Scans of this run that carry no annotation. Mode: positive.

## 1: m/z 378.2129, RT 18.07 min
360.2173 999
361.1457 968
115.0577 448
99.1246 378
123.1372 368
248.1301 268
101.1395 237
157.0637 227
141.1251 201
109.0621 157
142.1398 149
111.1104 143
163.8827 131
343.1349 115
155.1646 113
318.2951 111
287.1936 108
342.3524 107
139.1472 107
137.0791 106
85.1175 103
195.1931 102

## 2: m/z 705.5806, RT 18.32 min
184.0736 999
185.0771 270
186.0779 107

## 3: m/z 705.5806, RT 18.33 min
184.0812 999
185.0512 287
687.6466 128
186.0746 93
686.5969 46

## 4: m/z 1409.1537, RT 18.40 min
704.6626 999
887.7384 788
888.7123 669
705.6433 637
703.6557 584
886.7480 329
889.6941 240
706.6060 170
718.6477 47

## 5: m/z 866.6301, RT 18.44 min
808.6805 999
807.6323 175
848.7327 128
828.5652 84
829.7386 42

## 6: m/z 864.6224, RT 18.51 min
733.6249 999
806.7591 470
732.6373 204
846.6830 192
806.0015 44
522.6613 43
847.7239 41

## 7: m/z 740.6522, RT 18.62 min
184.0585 999
185.0701 252
722.7783 152
186.0547 103
599.5958 56

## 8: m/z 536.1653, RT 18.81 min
281.0514 999
299.0621 725
415.0372 518
149.0451 492
344.9771 173
341.0186 145
221.0847 139
147.0658 128
223.0639 112
326.9660 112
359.0291 106
167.0556 72
239.0955 46

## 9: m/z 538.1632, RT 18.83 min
281.0514 999
283.0486 947
417.0358 933
149.0451 831
301.0595 782
299.0623 718
282.0519 395
300.0624 304
346.9750 262
151.0420 230
147.0659 211
343.0162 186
361.0289 173
416.0370 153
328.9637 150
150.0438 139
221.0848 139
415.0361 120
167.0557 118
344.9765 99
223.0654 98
341.0205 85

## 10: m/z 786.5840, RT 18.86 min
184.0736 999
185.0773 401
186.0780 399
187.0814 80
645.4860 43

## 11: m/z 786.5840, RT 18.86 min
184.1011 999
185.0543 453
186.0623 445
743.6218 297
645.5744 223
187.0426 105

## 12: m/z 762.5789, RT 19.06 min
184.0737 999
186.0780 475
185.0773 454
187.0815 107
125.0000 53

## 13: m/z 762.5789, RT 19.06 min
184.0572 999
185.0467 531
186.0235 527
187.0576 154

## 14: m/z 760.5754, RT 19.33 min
184.0388 999
185.0313 250
186.0631 105

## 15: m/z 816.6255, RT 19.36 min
184.0597 999
758.6278 330
675.6154 198
674.8341 188
550.3297 137
504.4095 103
757.5950 85
505.3945 52
506.3421 48
503.4633 47

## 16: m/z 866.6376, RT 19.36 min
808.6000 999
806.5662 299
502.2978 213
807.6521 137
504.4125 78
584.3732 70
781.7347 57
848.6558 51

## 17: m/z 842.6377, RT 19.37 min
659.5021 999
184.0739 698
146.9822 350
637.5208 227
783.4913 180
838.3468 55
671.4315 52
788.6942 51
109.1483 51
263.0266 50
161.8506 49
639.0923 49
647.8787 48
764.6082 47
647.4507 47
642.7862 46
199.8340 45
277.2830 43
193.9671 42
377.9130 42

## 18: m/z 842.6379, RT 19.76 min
784.6694 999
783.6705 312
184.1615 125
782.5646 62

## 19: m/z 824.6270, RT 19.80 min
765.4871 999
766.5696 244
764.5396 97
641.5518 44

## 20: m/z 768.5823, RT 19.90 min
184.0722 999
185.0599 227
768.5883 176
709.5565 87
186.0268 76
627.5501 61
527.3308 59
528.3117 47

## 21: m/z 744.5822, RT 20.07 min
184.0442 999
185.0830 222
186.1750 84
503.4800 47

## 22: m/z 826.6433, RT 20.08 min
767.4901 999
768.7344 919
184.0773 201
808.8867 136
462.4332 106
809.7468 77
643.5464 73
788.5981 69
764.6409 68
804.4387 68
464.4017 65
711.4176 58
716.0051 55
519.4355 53
806.8327 49
818.8176 48
592.2894 47
521.4482 44
650.4006 43
566.3158 42
349.3120 42
641.8281 41

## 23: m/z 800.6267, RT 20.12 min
184.0643 999
742.6545 827
771.0211 245
771.6741 239
741.6807 236
185.0302 196
464.4881 176
490.4419 175
676.6985 92
782.6259 71
186.0813 61
465.4006 61
611.6248 57
585.5621 49

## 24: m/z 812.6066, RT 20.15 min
184.0498 999
185.0093 196

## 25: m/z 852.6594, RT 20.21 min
794.6672 999
793.7487 937
669.5755 218
792.6913 206
735.7336 165
834.8971 150
490.4851 124
835.7256 112
791.7366 98
816.7328 88
843.4481 84
817.8401 68
832.8729 64
184.1588 61
550.4600 60
469.4298 56
725.0449 55
734.6578 53
345.3603 50
808.6776 49
771.6017 41

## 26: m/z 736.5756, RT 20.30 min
184.0736 999
185.0771 256
186.0778 101

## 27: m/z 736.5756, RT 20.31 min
184.0780 999
185.0503 272
186.0397 109

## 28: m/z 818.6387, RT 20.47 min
760.6268 999
759.5793 151
184.1167 122

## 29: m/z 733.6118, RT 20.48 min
184.0735 999
185.0770 244
186.0779 102

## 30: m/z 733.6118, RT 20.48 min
184.0772 999
185.0705 270
715.7014 158
186.0884 110

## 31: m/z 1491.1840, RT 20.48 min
943.6656 999
760.6439 644
731.6328 476
774.6974 80

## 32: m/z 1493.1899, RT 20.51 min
944.7262 999
945.7229 738
761.6693 704
732.6474 532
943.6709 428
760.6139 399
762.6769 391
731.6245 340
733.6734 273
775.6664 89
776.7146 47
774.7153 40

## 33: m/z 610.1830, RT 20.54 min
355.0706 999
221.0847 306
285.0100 220
281.0514 194
400.9854 145
149.0451 142
299.0622 140
415.0374 107
266.9995 103
239.0953 94
418.9961 44

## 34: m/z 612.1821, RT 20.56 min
357.0680 999
355.0705 668
356.0710 338
221.0847 336
149.0450 218
285.0097 202
281.0513 171
287.0068 164
402.9832 162
223.0808 152
283.0484 132
299.0623 123
239.0951 120
417.0346 119
222.0849 103
301.0589 101
282.0509 82
266.9992 75
147.0658 70
286.0100 68
300.0633 66
268.9965 65

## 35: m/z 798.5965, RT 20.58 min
739.5170 999
184.0569 533
798.5890 121

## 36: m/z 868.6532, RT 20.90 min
810.6679 999
809.6590 142
808.7709 133
502.3715 97
506.3928 41

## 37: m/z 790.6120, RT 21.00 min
184.0736 999
186.0780 435
185.0773 419
187.0814 94

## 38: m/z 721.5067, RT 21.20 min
184.0736 999
185.0769 121
280.3006 110
186.0771 58
281.3033 46

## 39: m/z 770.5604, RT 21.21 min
184.0737 999
629.5435 171
146.9820 120
342.3097 79
587.4996 79
565.5193 67
343.3113 54
341.3064 49

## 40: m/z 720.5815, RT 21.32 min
184.0417 999
185.0336 225
186.0362 102
479.3701 42

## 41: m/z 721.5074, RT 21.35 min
184.0735 999
185.0774 352
186.0777 264
146.9825 43

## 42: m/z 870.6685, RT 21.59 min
812.6410 999
811.6016 296
852.4888 58
834.6915 42
687.5103 40

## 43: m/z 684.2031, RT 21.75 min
341.0184 999
359.0290 764
355.0707 657
221.0848 460
429.0892 400
149.0451 286
225.0434 272
285.0099 176
281.0515 163
400.9853 154
239.0953 139
299.0623 126
207.0328 80
266.9996 71
147.0659 69
475.0043 69
223.0639 67
418.9962 47

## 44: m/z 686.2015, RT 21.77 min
343.0161 999
341.0183 967
361.0269 732
357.0683 714
359.0288 700
221.0848 672
355.0708 660
149.0451 577
431.0876 540
342.0190 502
360.0291 447
225.0435 374
356.0713 355
223.0804 275
285.0098 231
429.0897 228
402.9835 228
239.0954 217
281.0511 213
430.0902 203
222.0850 156
147.0659 143

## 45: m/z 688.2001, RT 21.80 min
343.0161 999
361.0263 786
357.0684 590
363.0250 415
342.0189 401
431.0880 390
344.0160 385
149.0450 379
345.0145 366
221.0844 365
362.0259 342
223.0809 316
356.0714 294
358.0679 289
433.0863 273
359.0337 261
225.0437 259
341.0194 259
360.0302 257
359.0579 253
222.0846 218
355.0696 184

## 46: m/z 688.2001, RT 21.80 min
431.0764 999
433.0785 902
432.0597 538
430.0913 275
357.0777 194
429.0572 146
342.9742 128
359.0820 125
358.0390 103
343.9682 67
671.2762 66
355.1127 59
356.1460 56
342.1593 52
344.9953 48

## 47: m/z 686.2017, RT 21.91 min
341.0186 999
343.0164 984
361.0275 881
357.0685 865
355.0713 714
359.0277 702
431.0865 671
342.0185 599
221.0847 592
225.0434 534
149.0450 508
360.0292 474
356.0732 328
429.0925 278
239.0961 250
285.0091 247
430.0939 228
281.0514 225
299.0618 212
223.0801 208
402.9839 159
227.0412 150

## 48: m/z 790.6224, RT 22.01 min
184.0714 999
790.6185 220
185.0498 169
747.5558 132

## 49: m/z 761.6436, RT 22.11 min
184.0504 999
185.0660 272
743.7162 223
186.0699 113

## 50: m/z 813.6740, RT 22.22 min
184.0816 999
185.0714 189
794.7556 187
753.6625 172
795.8604 115
754.6514 49

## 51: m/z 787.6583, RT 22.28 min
184.0536 999
185.0684 258
769.6905 189
186.0291 74

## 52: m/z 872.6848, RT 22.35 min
814.6982 999
813.6557 295
872.6843 229
842.9713 107
842.2407 100
855.5749 90
854.5798 62
812.5404 51
184.1040 44
689.7073 43

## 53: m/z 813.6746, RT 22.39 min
184.0883 999
185.0775 240
795.7650 208
186.0621 80
794.8350 69

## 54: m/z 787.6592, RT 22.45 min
184.0499 999
185.0484 190
769.7173 165
186.0677 52

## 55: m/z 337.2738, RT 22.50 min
263.2557 999
245.2314 886
319.2522 613
95.1030 242
149.1364 210
121.1309 207
109.0873 202
81.0997 190
135.1139 182
175.1262 171
161.1264 159
133.1585 132
147.1769 126
107.1218 121
189.2292 119
151.1299 114
97.0976 107
307.3340 98
119.1464 79
137.1284 78
301.2999 73
203.1771 73

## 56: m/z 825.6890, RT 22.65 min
184.0325 999
766.6552 206
807.7869 152
765.6479 75
796.4322 51
185.0872 49
795.5601 42

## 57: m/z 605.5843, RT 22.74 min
299.2588 999
346.3338 956
570.5490 461
272.2973 102
225.2243 61
295.0515 60
230.8954 56
425.2945 51
401.2528 48
179.1448 46
106.1043 44

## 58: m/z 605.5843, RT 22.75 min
588.5819 999
570.5742 640
299.2478 592
346.3330 501
587.7866 69
569.5901 51

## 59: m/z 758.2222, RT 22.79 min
281.0517 999
299.0624 740
341.0187 722
149.0452 633
359.0292 544
415.0375 532
221.0850 507
355.0709 436
225.0435 303
184.0738 218
344.9774 185
147.0660 172
239.0954 158
285.0102 147
326.9665 141
429.0897 139
167.0557 92
207.0327 88
266.9998 74
475.0045 68
400.9859 62

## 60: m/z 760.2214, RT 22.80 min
281.0517 999
149.0452 939
184.0738 873
299.0625 641
221.0849 580
341.0187 522
359.0294 457
343.0166 426
283.0490 402
417.0357 397
282.0521 379
225.0436 345
355.0708 340
361.0276 322
415.0376 322
342.0193 296
301.0596 290
300.0628 250
357.0689 244
416.0377 242
147.0660 228
360.0296 218

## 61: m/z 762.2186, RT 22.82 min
184.0735 999
149.0449 334
283.0486 288
638.5845 252
281.0515 244
343.0153 223
301.0597 221
299.0622 220
417.0350 190
221.0847 167
361.0270 167
357.0686 148
282.0514 125
151.0416 119
341.0183 115
294.3155 111
300.0637 106
342.0190 103
185.0768 102
418.0338 101
225.0435 100
147.0659 100

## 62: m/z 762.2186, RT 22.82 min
507.0889 999
638.6670 799
505.1353 788
283.0300 759
506.1330 569
281.0195 558
431.1075 457
282.0718 398
433.0671 315
432.1748 310
184.0576 254
284.0729 214
504.1871 190
430.1405 171
301.0115 166
299.1934 166
357.0469 164
503.1396 151
343.0333 132
745.3748 127
285.1271 120
429.1099 96

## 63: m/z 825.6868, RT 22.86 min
184.0490 999
766.6570 258
807.7685 224
765.5762 96

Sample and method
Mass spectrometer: LTQ Velos ETD
Study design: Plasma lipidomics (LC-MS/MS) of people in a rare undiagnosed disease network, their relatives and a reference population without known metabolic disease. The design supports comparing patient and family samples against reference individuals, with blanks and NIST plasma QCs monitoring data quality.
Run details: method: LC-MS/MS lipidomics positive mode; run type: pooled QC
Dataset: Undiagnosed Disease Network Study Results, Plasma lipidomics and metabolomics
